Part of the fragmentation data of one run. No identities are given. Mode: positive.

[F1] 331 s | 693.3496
Peak;mz;Intensity
1;693.347;999
2;455.134;371
3;425.082;152
4;269.174;110
5;413.208;110
6;456.132;102
7;440.128;99
8;630.523;93
9;253.118;85
10;465.185;83
11;230.136;80
12;261.060;77
13;618.287;77
14;647.123;75
15;691.254;75
16;382.077;69
17;613.217;69
18;211.019;67

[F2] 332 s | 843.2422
Peak;mz;Intensity
1;455.129;999
2;409.251;273
3;456.132;273
4;407.232;207
5;425.084;161
6;440.105;138
7;408.242;135
8;397.085;101
9;412.106;98
10;841.456;95
11;411.100;92
12;457.131;89
13;657.165;86
14;573.161;81
15;840.580;81
16;365.162;78
17;233.189;75
18;410.245;75

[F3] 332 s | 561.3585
Peak;mz;Intensity
1;561.358;999
2;559.382;113
3;357.212;68
4;175.092;65
5;351.255;63
6;517.191;59
7;384.230;56
8;151.077;54
9;269.171;52
10;288.094;52
11;165.122;49
12;461.181;49
13;331.078;47
14;462.674;47
15;559.229;45
16;505.315;43
17;518.178;43
18;535.148;41

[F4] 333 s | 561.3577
Peak;mz;Intensity
1;561.360;999
2;559.330;103
3;261.046;76
4;433.157;59
5;306.156;55
6;308.043;55
7;538.970;55
8;495.028;54
9;549.221;52
10;401.406;50
11;520.130;50
12;209.094;48
13;447.658;48
14;99.038;44
15;481.301;44
16;517.691;44
17;356.075;42
18;542.378;42

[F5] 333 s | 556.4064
Peak;mz;Intensity
1;556.401;999
2;135.104;506
3;553.225;478
4;551.511;450
5;337.134;422
6;537.125;422
7;469.917;408
8;390.033;394
9;117.097;366
10;173.079;366
11;479.228;366
12;243.192;352
13;330.019;352
14;392.151;338
15;512.944;338
16;178.092;324
17;347.225;324
18;437.253;324

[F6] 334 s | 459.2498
Peak;mz;Intensity
1;333.240;999
2;259.204;291
3;217.194;199
4;334.243;153
5;402.825;135
6;405.276;117
7;135.120;110
8;199.148;107
9;278.085;107
10;83.086;103
11;169.090;103
12;173.101;103
13;292.951;103
14;161.134;100
15;99.080;96
16;157.114;96
17;334.954;92
18;390.126;92

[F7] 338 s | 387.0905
Peak;mz;Intensity
1;331.083;999
2;359.070;662
3;387.092;550
4;368.164;494
5;285.070;460
6;315.040;449
7;374.115;438
8;313.066;404
9;241.078;393
10;274.063;370
11;385.122;337
12;275.097;314
13;385.211;303
14;227.057;292
15;374.089;292
16;185.024;281
17;182.997;270
18;243.024;270

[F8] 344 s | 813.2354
Peak;mz;Intensity
1;395.107;999
2;365.064;184
3;441.116;107
4;396.120;98
5;411.068;78
6;380.084;65
7;469.201;51
8;811.420;49
9;167.074;47
10;423.228;44
11;410.274;43
12;395.010;42
13;397.115;38
14;587.044;36
15;363.176;35
16;706.236;35
17;147.082;34
18;288.120;34

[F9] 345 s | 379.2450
Peak;mz;Intensity
1;379.245;999
2;355.033;76
3;377.114;71
4;338.910;68
5;357.124;65
6;117.091;60
7;257.193;58
8;314.991;58
9;356.107;50
10;236.913;47
11;222.185;44
12;362.716;31

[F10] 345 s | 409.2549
Peak;mz;Intensity
1;409.258;999
2;311.126;86
3;214.081;76
4;218.067;66
5;275.111;66
6;213.095;61
7;241.157;58
8;397.059;53
9;151.076;51
10;353.199;51
11;380.018;51
12;358.115;46
13;366.222;40
14;381.062;40
15;407.162;40
16;247.063;33
17;406.288;33

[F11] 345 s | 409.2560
Peak;mz;Intensity
1;409.256;999
2;360.691;110
3;85.031;92
4;230.113;92
5;407.187;84
6;324.920;81
7;389.184;78
8;195.120;75
9;208.911;72
10;378.019;69
11;323.143;66
12;296.146;64
13;290.894;61
14;354.879;61
15;297.112;52
16;349.170;49
17;355.137;49
18;219.119;40

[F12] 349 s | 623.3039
Peak;mz;Intensity
1;621.419;999
2;323.147;822
3;324.152;210
4;620.435;67
5;621.311;55
6;240.029;42
7;599.729;42
8;221.030;38
9;409.144;38
10;191.111;37
11;573.143;37
12;603.424;37
13;249.048;36
14;426.105;34
15;89.057;33
16;569.261;33
17;621.170;33
18;149.097;32

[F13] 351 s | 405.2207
Peak;mz;Intensity
1;405.223;999
2;373.092;118
3;228.132;92
4;270.180;80
5;367.186;80
6;269.174;79
7;374.115;79
8;84.080;65
9;208.141;64
10;151.110;62
11;308.671;62
12;332.141;62
13;215.096;60
14;199.010;58
15;95.084;52
16;364.020;49
17;359.079;47
18;362.087;45

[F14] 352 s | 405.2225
Peak;mz;Intensity
1;405.222;999
2;403.132;147
3;373.095;137
4;389.698;71
5;211.017;66
6;318.955;66
7;298.168;61
8;224.064;58
9;287.016;58
10;374.095;58
11;177.057;56
12;367.174;56
13;161.132;53
14;207.171;51
15;237.080;51
16;267.072;51
17;271.053;51
18;299.122;51

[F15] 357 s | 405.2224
Peak;mz;Intensity
1;405.225;999
2;403.137;159
3;357.056;76
4;375.068;75
5;390.090;60
6;369.071;59
7;349.165;58
8;388.144;51
9;213.074;47
10;332.047;42
11;117.088;40
12;299.102;40
13;374.109;35
14;331.150;32
15;378.964;32
16;137.090;30
17;173.117;30
18;195.091;30

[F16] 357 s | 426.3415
Peak;mz;Intensity
1;329.063;999
2;330.074;872
3;409.311;462
4;117.088;349
5;301.068;339
6;316.056;330
7;233.174;325
8;426.340;283
9;101.075;146
10;379.261;146
11;385.119;141
12;159.108;137
13;270.048;132
14;347.165;132
15;410.197;132
16;386.944;127
17;298.041;118
18;302.066;118

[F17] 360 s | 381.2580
Peak;mz;Intensity
1;381.256;999
2;115.079;152
3;273.171;137
4;89.054;111
5;104.049;100
6;244.970;85
7;349.283;74
8;149.097;70
9;204.941;67
10;312.039;63
11;131.000;48

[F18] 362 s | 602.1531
Peak;mz;Intensity
1;389.122;999
2;390.123;463
3;359.072;357
4;481.100;217
5;403.061;138
6;341.062;128
7;389.186;121
8;148.052;118
9;360.080;113
10;432.031;109
11;387.037;89
12;344.046;84
13;449.077;82
14;244.996;75
15;407.066;75
16;310.188;72
17;316.053;70
18;445.071;70

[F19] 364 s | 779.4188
Peak;mz;Intensity
1;779.421;999
2;469.198;135
3;243.089;93
4;425.254;83
5;543.369;83
6;694.019;80
7;693.942;78
8;135.082;60
9;209.123;57
10;392.204;57
11;215.104;50
12;391.228;48
13;396.137;48
14;410.191;48
15;343.113;45
16;551.275;45
17;270.113;40
18;397.086;40

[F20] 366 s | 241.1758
Peak;mz;Intensity
1;81.031;999
2;183.131;268
3;139.072;221
4;142.057;200
5;153.085;185
6;110.067;111
7;137.092;96
8;82.034;75
9;135.081;75
10;211.120;75
11;158.931;64
12;159.966;57
13;195.099;39

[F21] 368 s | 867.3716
Peak;mz;Intensity
1;453.166;999
2;454.170;237
3;455.171;101
4;456.164;47
5;437.196;43
6;449.244;33
7;499.742;28
8;135.039;21
9;497.103;20
10;453.103;17
11;619.227;17
12;229.155;16
13;552.027;16
14;293.051;16
15;195.016;14
16;211.130;14
17;139.885;14
18;161.058;14

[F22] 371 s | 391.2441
Peak;mz;Intensity
1;391.243;999
2;389.119;490
3;359.075;150
4;341.069;90
5;307.071;58
6;313.064;54
7;331.091;53
8;149.016;41
9;347.196;40
10;174.097;35
11;311.087;35
12;239.015;32
13;314.076;31
14;316.060;29
15;342.058;29
16;356.241;29
17;389.049;29
18;389.259;26

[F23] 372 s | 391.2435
Peak;mz;Intensity
1;391.246;999
2;389.122;258
3;359.072;199
4;374.094;118
5;341.063;65
6;360.085;65
7;228.037;51
8;324.079;51
9;325.072;51
10;314.118;48
11;314.082;47
12;356.089;46
13;267.855;41
14;320.023;38
15;331.080;38
16;345.087;38
17;223.137;37
18;343.033;37

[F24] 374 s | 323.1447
Peak;mz;Intensity
1;323.144;999
2;134.057;126
3;321.242;118
4;246.970;93
5;262.845;93
6;321.161;93
7;107.089;77
8;291.204;73
9;320.028;73
10;221.064;69
11;278.969;69
12;153.987;65
13;205.088;61
14;175.147;53

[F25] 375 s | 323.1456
Peak;mz;Intensity
1;323.143;999
2;291.186;138
3;303.182;130
4;207.018;113
5;255.063;100
6;189.148;96
7;185.074;92
8;282.150;84
9;303.112;79
10;264.135;75
11;321.139;71
12;202.092;67
13;282.204;67
14;139.074;59
15;291.223;54
16;266.922;50

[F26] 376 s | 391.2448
Peak;mz;Intensity
1;391.244;999
2;389.120;369
3;359.076;62
4;331.083;57
5;356.082;57
6;341.050;48
7;389.236;46
8;315.053;42
9;337.071;41
10;313.061;40
11;243.088;37
12;231.046;36
13;385.718;30
14;187.946;29
15;175.052;28
16;305.963;28
17;374.094;25
18;226.063;24

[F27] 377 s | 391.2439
Peak;mz;Intensity
1;391.244;999
2;389.119;365
3;359.074;99
4;331.077;61
5;356.091;42
6;376.106;29
7;256.957;27
8;381.198;27
9;217.165;25
10;315.035;25
11;113.134;23
12;354.050;22
13;300.173;20
14;333.275;19
15;300.910;18
16;374.103;18
17;107.045;18
18;269.141;18

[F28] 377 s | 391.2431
Peak;mz;Intensity
1;391.243;999
2;389.120;653
3;359.075;89
4;341.069;71
5;285.074;58
6;357.095;58
7;331.074;53
8;358.169;51
9;89.059;47
10;155.083;38
11;169.019;36
12;307.165;36
13;203.030;34
14;343.071;34
15;389.185;32
16;244.068;30
17;356.104;30
18;186.070;27

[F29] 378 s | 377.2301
Peak;mz;Intensity
1;377.228;999
2;375.125;126
3;375.214;101
4;136.931;94
5;317.056;91
6;375.253;88
7;342.069;79
8;191.109;75
9;319.942;75
10;273.056;72
11;282.974;72
12;341.057;72
13;223.135;69
14;171.065;66
15;188.028;66
16;165.053;60
17;336.151;60
18;360.074;60

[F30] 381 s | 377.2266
Peak;mz;Intensity
1;377.226;999
2;375.103;320
3;243.073;106
4;209.060;94
5;286.075;85
6;240.916;78
7;359.192;72
8;233.939;69
9;375.214;66
10;317.064;63
11;375.172;63
12;345.045;60
13;275.034;54
14;206.166;48
15;348.955;48

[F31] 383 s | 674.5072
Peak;mz;Intensity
1;674.514;999
2;248.990;526
3;353.677;432
4;591.083;432
5;408.159;419
6;619.638;405
7;494.735;364
8;185.111;351
9;191.118;351
10;357.197;351
11;413.430;351
12;307.058;338
13;380.193;338
14;592.235;338
15;671.428;338
16;173.041;324
17;367.251;324
18;628.214;324

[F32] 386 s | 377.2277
Peak;mz;Intensity
1;377.229;999
2;83.053;128
3;375.089;117
4;326.043;109
5;280.974;106
6;344.110;102
7;289.871;98
8;301.181;95
9;290.145;87
10;301.072;84
11;271.057;80
12;157.960;77
13;311.161;77
14;357.265;77
15;318.074;73
16;255.064;66
17;277.206;66
18;375.239;66

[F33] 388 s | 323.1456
Peak;mz;Intensity
1;323.145;999
2;291.190;227
3;125.096;173
4;303.201;124
5;117.063;107
6;186.144;107
7;261.111;95
8;269.960;91
9;259.992;87
10;263.203;87
11;193.120;83
12;229.169;83
13;286.106;74
14;321.138;74
15;167.107;70
16;207.103;70
17;291.326;58
18;291.925;50

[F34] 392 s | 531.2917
Peak;mz;Intensity
1;531.292;999
2;145.127;82
3;310.118;59
4;315.117;57
5;515.364;57
6;471.710;54
7;403.226;52
8;247.133;49
9;174.133;47
10;145.100;46
11;207.135;46
12;416.160;44
13;277.219;43
14;513.284;43
15;255.089;39
16;384.174;38
17;528.407;36
18;149.095;34

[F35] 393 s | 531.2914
Peak;mz;Intensity
1;531.288;999
2;515.358;122
3;516.354;73
4;403.233;64
5;247.133;57
6;251.128;56
7;168.109;33
8;99.080;31
9;521.076;31
10;208.137;30
11;367.235;30
12;474.789;30
13;511.734;30
14;277.206;29
15;452.552;29
16;221.134;28
17;310.902;28
18;453.749;27

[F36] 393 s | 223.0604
Peak;mz;Intensity
1;223.059;999
2;190.991;614
3;199.954;428
4;211.009;428
5;200.966;357
6;220.867;342
7;158.955;328
8;198.957;257
9;207.113;228
10;117.020;214
11;209.006;185

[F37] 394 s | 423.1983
Peak;mz;Intensity
1;423.199;999
2;188.056;154
3;225.143;138
4;221.133;118
5;408.445;118
6;128.060;115
7;223.064;115
8;321.029;115
9;358.013;111
10;398.178;111
11;89.058;107
12;296.969;103
13;349.922;99
14;339.085;91
15;286.095;87
16;383.063;87
17;80.945;83
18;165.047;71

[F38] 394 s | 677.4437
Peak;mz;Intensity
1;677.445;999
2;674.494;132
3;641.185;125
4;396.289;101
5;555.373;91
6;334.084;88
7;649.832;88
8;339.215;81
9;438.196;78
10;517.105;78
11;675.479;71
12;340.049;67
13;596.136;67
14;674.429;67
15;247.080;64
16;272.919;64
17;413.022;64
18;461.290;61

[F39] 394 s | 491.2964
Peak;mz;Intensity
1;489.338;999
2;471.340;107
3;177.109;99
4;249.178;87
5;373.938;80
6;488.354;78
7;144.075;70
8;433.129;70
9;151.072;68
10;401.973;65
11;354.962;61
12;445.277;61
13;137.094;58
14;267.141;58
15;268.165;58
16;286.104;58
17;399.021;58
18;254.891;56

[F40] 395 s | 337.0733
Peak;mz;Intensity
1;337.073;999
2;299.075;75
3;225.053;60
4;196.028;51
5;170.074;31
6;225.001;31
7;197.023;30
8;224.067;28
9;225.034;28
10;222.952;27
11;268.981;26
12;303.061;26
13;328.160;26
14;151.116;23
15;186.030;23
16;226.039;23
17;303.090;23
18;220.911;22

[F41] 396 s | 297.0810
Peak;mz;Intensity
1;283.031;999
2;225.040;571
3;266.999;481
4;281.053;329
5;265.014;168
6;226.042;158
7;197.012;133
8;209.011;133
9;284.029;124
10;194.999;121
11;205.012;118
12;208.032;118
13;285.039;118
14;208.071;105
15;282.054;105
16;91.057;96
17;250.946;96
18;251.022;96

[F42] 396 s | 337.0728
Peak;mz;Intensity
1;337.074;999
2;149.100;73
3;95.089;65
4;169.012;60
5;190.090;58
6;149.011;52
7;130.997;50
8;320.223;50
9;163.038;47
10;210.028;43
11;286.187;43
12;299.060;39
13;300.953;37
14;147.079;34
15;233.191;30
16;282.223;28
17;282.053;26

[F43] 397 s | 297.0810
Peak;mz;Intensity
1;225.042;999
2;283.026;756
3;281.049;554
4;203.906;472
5;213.000;378
6;282.986;378
7;251.189;364
8;194.957;324
9;253.072;270
10;92.062;243
11;143.032;243
12;250.942;243
13;265.023;230
14;267.994;216
15;213.089;203
16;255.280;189

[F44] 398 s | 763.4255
Peak;mz;Intensity
1;763.425;999
2;521.179;142
3;743.239;141
4;522.168;103
5;761.248;90
6;211.048;84
7;544.385;75
8;583.278;57
9;285.170;51
10;459.172;49
11;151.069;46
12;761.403;46
13;334.240;45
14;352.246;45
15;506.201;45
16;549.195;45
17;119.084;43
18;515.142;43

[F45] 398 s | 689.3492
Peak;mz;Intensity
1;689.353;999
2;465.219;106
3;466.201;66
4;687.421;52
5;147.081;48
6;370.734;48
7;363.055;45
8;573.264;42
9;282.190;41
10;430.221;41
11;611.246;41
12;686.218;41
13;98.957;40
14;544.110;38
15;600.077;38
16;483.092;37
17;600.912;37
18;79.048;35

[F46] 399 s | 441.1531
Peak;mz;Intensity
1;344.088;999
2;343.078;924
3;441.149;291
4;315.086;213
5;316.089;173
6;179.034;152
7;245.132;129
8;331.078;129
9;133.088;125
10;299.062;122
11;327.032;108
12;124.011;105
13;327.117;102
14;331.241;98
15;302.065;95
16;369.274;95
17;438.193;95
18;234.073;91

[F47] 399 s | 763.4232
Peak;mz;Intensity
1;763.428;999
2;469.198;388
3;521.180;246
4;761.233;192
5;694.556;150
6;761.410;150
7;475.113;146
8;95.088;137
9;342.236;132
10;383.130;132
11;594.119;132
12;665.037;132
13;216.917;128
14;361.246;128
15;279.064;123
16;582.070;123
17;436.861;119
18;79.054;114

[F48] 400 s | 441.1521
Peak;mz;Intensity
1;343.078;999
2;344.086;931
3;315.087;377
4;441.151;353
5;345.080;217
6;309.044;136
7;351.212;128
8;406.181;120
9;257.035;116
10;295.118;116
11;327.155;116
12;218.023;104
13;439.296;104
14;344.041;100
15;288.914;96
16;321.240;96
17;439.540;92
18;326.080;88

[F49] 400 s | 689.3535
Peak;mz;Intensity
1;689.352;999
2;465.231;179
3;465.203;146
4;272.934;128
5;294.991;106
6;484.810;106
7;579.222;102
8;598.139;99
9;468.211;95
10;526.809;95
11;620.551;88
12;141.068;84
13;389.222;80
14;478.970;80
15;259.127;77
16;526.580;77
17;233.182;73
18;302.959;73

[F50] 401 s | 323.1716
Peak;mz;Intensity
1;161.131;999
2;267.108;194
3;133.093;154
4;146.101;134
5;163.052;134
6;105.073;118
7;157.100;115
8;162.139;115
9;217.150;103
10;189.066;91
11;249.020;91
12;267.081;83
13;195.099;71
14;238.917;71
15;321.211;63
16;143.086;55
17;307.121;47

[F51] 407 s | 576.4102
Peak;mz;Intensity
1;576.408;999
2;559.379;194
3;135.097;159
4;165.066;155
5;176.948;128
6;177.124;128
7;221.135;128
8;381.128;120
9;483.203;108
10;406.107;105
11;161.064;101
12;177.108;101
13;277.078;101
14;538.512;101
15;551.518;101
16;574.125;101
17;427.222;97
18;87.043;93

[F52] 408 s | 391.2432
Peak;mz;Intensity
1;391.243;999
2;389.124;224
3;255.089;113
4;349.250;95
5;389.191;92
6;380.183;90
7;373.050;88
8;389.686;81
9;275.120;69
10;357.048;69
11;308.063;65
12;310.016;62
13;331.083;60
14;311.056;58
15;327.014;58
16;333.245;58
17;356.074;53
18;361.997;51

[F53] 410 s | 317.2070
Peak;mz;Intensity
1;317.206;999
2;299.201;147
3;269.135;121
4;163.074;115
5;223.058;100
6;306.875;69
7;241.146;54
8;235.081;50
9;315.191;50
10;116.985;48
11;191.108;45
12;227.136;45
13;145.098;43
14;131.089;41
15;153.089;41
16;203.014;37
17;209.109;37
18;246.039;37

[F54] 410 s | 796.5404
Peak;mz;Intensity
1;796.540;999
2;779.519;674
3;133.088;325
4;365.177;202
5;171.055;184
6;499.330;184
7;606.226;178
8;682.290;178
9;277.222;172
10;464.007;165
11;591.178;165
12;651.708;165
13;788.789;165
14;281.080;159
15;333.164;159
16;355.281;159
17;782.545;159
18;338.994;153

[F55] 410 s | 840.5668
Peak;mz;Intensity
1;840.571;999
2;133.082;362
3;823.543;236
4;87.043;189
5;173.090;126
6;559.387;123
7;377.188;117
8;175.066;110
9;267.022;107
10;822.674;107
11;89.056;101
12;824.538;101
13;259.208;95
14;367.247;95
15;445.099;95
16;641.775;85
17;233.183;82
18;248.000;82

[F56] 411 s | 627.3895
Peak;mz;Intensity
1;625.391;999
2;333.170;918
3;351.182;884
4;352.186;490
5;334.174;399
6;442.138;322
7;315.162;274
8;117.087;259
9;331.145;211
10;625.276;211
11;186.992;192
12;369.202;187
13;392.129;187
14;188.069;168
15;419.227;154
16;607.439;149
17;610.351;139
18;193.062;135

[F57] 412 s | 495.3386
Peak;mz;Intensity
1;493.314;999
2;133.082;343
3;437.232;335
4;221.144;288
5;89.061;269
6;199.126;236
7;243.146;214
8;326.205;214
9;254.143;199
10;147.077;181
11;177.103;177
12;415.254;151
13;166.089;136
14;485.269;136
15;219.134;122
16;223.961;122
17;328.887;122
18;393.212;122

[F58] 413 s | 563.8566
Peak;mz;Intensity
1;133.085;999
2;177.111;854
3;221.143;717
4;561.375;612
5;553.370;588
6;555.353;564
7;89.053;556
8;298.162;451
9;525.260;419
10;276.152;403
11;525.290;395
12;552.868;387
13;393.212;362
14;544.849;346
15;371.223;322
16;191.107;314
17;272.160;314
18;547.345;314

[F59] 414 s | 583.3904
Peak;mz;Intensity
1;581.368;999
2;89.059;180
3;133.085;170
4;283.171;146
5;509.267;140
6;298.176;130
7;155.099;127
8;188.111;123
9;199.127;120
10;574.881;117
11;284.292;113
12;254.143;107
13;467.120;107
14;179.107;103
15;210.009;103
16;581.416;103
17;233.189;100
18;131.069;93

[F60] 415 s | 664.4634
Peak;mz;Intensity
1;664.463;999
2;574.204;231
3;661.163;162
4;155.096;157
5;432.141;157
6;632.363;157
7;364.173;153
8;223.164;143
9;357.901;138
10;177.108;133
11;260.209;133
12;529.211;128
13;383.118;123
14;525.177;123
15;662.226;123
16;87.044;118
17;147.088;118
18;210.115;118

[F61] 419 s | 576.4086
Peak;mz;Intensity
1;576.414;999
2;559.377;370
3;133.090;193
4;177.109;187
5;560.407;142
6;107.091;119
7;234.207;113
8;527.018;113
9;290.145;106
10;304.086;106
11;131.072;97
12;155.096;97
13;419.083;97
14;292.127;90
15;147.062;87
16;515.963;87
17;252.167;84
18;280.146;84

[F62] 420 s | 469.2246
Peak;mz;Intensity
1;460.220;999
2;460.724;348
3;469.230;348
4;461.255;191
5;203.060;182
6;303.090;182
7;87.043;143
8;389.201;143
9;229.135;135
10;415.671;135
11;423.339;135
12;307.156;126
13;380.192;126
14;466.283;126
15;424.208;122
16;397.875;117
17;281.115;113
18;318.865;113

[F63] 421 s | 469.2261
Peak;mz;Intensity
1;460.219;999
2;460.720;400
3;469.227;327
4;299.116;298
5;322.120;181
6;133.083;166
7;333.237;129
8;427.187;123
9;331.119;108
10;281.105;102
11;462.223;96
12;445.053;93
13;333.085;91
14;380.950;91
15;390.939;88
16;400.045;88
17;326.917;85
18;382.881;82

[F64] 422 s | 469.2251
Peak;mz;Intensity
1;460.216;999
2;460.720;386
3;467.300;306
4;251.093;244
5;461.224;186
6;371.038;155
7;469.227;146
8;85.025;142
9;188.099;133
10;281.099;133
11;402.947;133
12;379.192;129
13;461.727;124
14;161.011;120
15;380.203;120
16;166.093;111
17;193.119;111
18;403.010;111

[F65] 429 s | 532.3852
Peak;mz;Intensity
1;532.389;999
2;515.361;922
3;277.209;268
4;529.266;227
5;516.370;223
6;403.237;145
7;470.158;145
8;210.116;136
9;493.742;136
10;133.086;132
11;461.174;132
12;530.341;132
13;530.806;132
14;232.130;127
15;259.206;127
16;277.053;127
17;451.131;127
18;408.155;123

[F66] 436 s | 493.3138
Peak;mz;Intensity
1;493.316;999
2;283.185;120
3;283.113;104
4;491.192;94
5;231.004;91
6;348.145;91
7;351.259;88
8;171.063;85
9;210.110;85
10;264.130;85
11;141.088;81
12;162.113;81
13;339.040;81
14;173.094;75
15;427.096;75
16;184.068;72
17;296.898;68
18;428.917;68

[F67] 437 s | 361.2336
Peak;mz;Intensity
1;331.134;999
2;229.884;727
3;359.209;636
4;284.029;575
5;299.091;575
6;359.120;545
7;259.208;515
8;359.253;333

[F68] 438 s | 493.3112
Peak;mz;Intensity
1;243.152;999
2;135.001;970
3;172.129;911
4;149.102;823
5;309.106;823
6;281.180;794
7;420.115;735
8;451.228;735
9;491.335;735
10;194.919;706
11;279.147;676
12;491.126;676
13;430.783;647
14;467.905;647
15;386.916;617
16;109.100;588
17;133.088;558
18;336.179;558

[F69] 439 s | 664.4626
Peak;mz;Intensity
1;664.468;999
2;647.450;196
3;133.084;153
4;648.447;127
5;177.111;124
6;277.211;100
7;149.093;72
8;265.167;63
9;395.217;58
10;431.243;58
11;661.417;58
12;662.463;58
13;517.836;51
14;147.060;47
15;480.548;47
16;661.059;47
17;115.073;45
18;371.223;45

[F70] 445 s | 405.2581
Peak;mz;Intensity
1;327.097;999
2;249.116;760
3;89.056;630
4;251.071;630
5;172.992;586
6;378.911;565
7;297.172;521
8;331.180;521
9;352.421;500
10;261.210;434
11;376.163;391
12;207.054;347
13;222.910;347
14;170.940;326
15;336.895;304
16;209.013;282
17;301.063;282

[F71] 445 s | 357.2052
Peak;mz;Intensity
1;357.201;999
2;227.129;133
3;154.061;100
4;97.096;73
5;269.145;70
6;346.033;65
7;122.066;53
8;267.967;50
9;343.084;50
10;188.038;48
11;81.018;45
12;142.023;40
13;182.910;35

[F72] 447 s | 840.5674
Peak;mz;Intensity
1;840.574;999
2;89.058;236
3;277.214;212
4;699.091;144
5;824.560;136
6;677.129;132
7;233.179;128
8;90.971;116
9;203.056;116
10;173.115;112
11;251.019;112
12;323.195;112
13;823.542;112
14;115.076;108
15;131.072;108
16;149.101;108
17;213.015;108
18;584.135;108

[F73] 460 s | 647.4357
Peak;mz;Intensity
1;647.440;999
2;277.216;456
3;133.083;331
4;89.057;217
5;233.190;197
6;321.242;184
7;535.303;172
8;165.092;162
9;121.060;152
10;447.260;150
11;148.084;135
12;303.230;130
13;191.107;127
14;131.066;115
15;87.041;110
16;235.132;97
17;234.186;90
18;177.114;87

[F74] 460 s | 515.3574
Peak;mz;Intensity
1;515.361;999
2;403.233;870
3;133.083;713
4;233.192;408
5;177.111;378
6;277.214;364
7;512.395;305
8;508.834;261
9;513.275;253
10;89.058;235
11;165.090;231
12;209.118;213
13;312.291;206
14;121.061;195
15;303.228;184
16;221.141;169
17;271.148;162
18;366.144;136

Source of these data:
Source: Citrus sinensis
Acquired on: maXis 4G
Sample: material: leaf; extract: ethanol (100%)
Data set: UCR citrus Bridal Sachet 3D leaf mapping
